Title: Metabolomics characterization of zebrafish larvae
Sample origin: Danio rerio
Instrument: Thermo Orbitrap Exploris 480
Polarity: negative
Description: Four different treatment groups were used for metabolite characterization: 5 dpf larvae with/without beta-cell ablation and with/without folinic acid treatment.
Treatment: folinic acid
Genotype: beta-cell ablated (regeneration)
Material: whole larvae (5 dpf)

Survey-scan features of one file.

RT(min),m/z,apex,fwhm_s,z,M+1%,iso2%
0.17,126.965,2.7e5,19,-,-,-
0.18,120.032,1.6e5,17,-,-,-
0.27,80.002,6.6e4,2,-,-,-
0.27,93.021,6.0e4,10,-,-,-
0.36,120.032,1.3e5,4,-,-,-
0.51,126.965,2.4e5,4,-,-,-
0.68,126.965,2.5e5,11,-,-,-
0.68,120.032,1.9e5,40,-,-,-
0.68,93.021,8.6e4,13,-,-,-
0.68,80.002,7.1e4,8,-,-,-
0.76,126.965,2.0e5,6,-,-,-
0.94,126.965,1.8e5,11,-,-,-
1.09,229.051,3.5e5,3,-,-,-
1.09,135.895,2.3e5,13,-,-,-
1.09,121.033,1.6e5,3,-,-,-
1.09,137.024,1.6e5,2,-,-,-
1.09,214.059,9.4e4,2,-,-,-
1.09,94.981,8.8e4,7,-,-,-
1.09,87.045,8.7e4,5,-,-,-
1.09,123.902,8.6e4,40,-,-,-
1.09,425.103,7.8e4,3,-,-,-
1.09,137.892,7.7e4,24,-,-,-
1.09,227.072,6.2e4,3,-,-,-
1.10,240.871,4.9e5,24,-,-,-
1.10,85.004,4.2e5,4,-,-,-
1.10,238.870,3.7e5,18,-,-,-
1.10,234.872,3.4e5,22,-,-,-
1.10,100.934,3.2e5,27,-,-,-
1.10,237.871,3.0e5,24,-,-,-
1.10,336.795,2.5e5,39,-,-,-
1.10,236.870,2.4e5,18,-,-,-
1.10,242.873,2.0e5,18,-,-,-
1.10,132.868,1.6e5,26,-,-,-
1.10,153.869,1.5e5,6,-,-,-
1.10,262.819,1.2e5,29,-,-,-
1.10,115.921,1.2e5,39,-,-,-
1.10,119.017,1.0e5,10,-,-,-
1.10,134.865,1.0e5,29,-,-,-
1.10,150.042,1.0e5,42,-,-,-
1.10,155.866,7.9e4,7,-,-,-
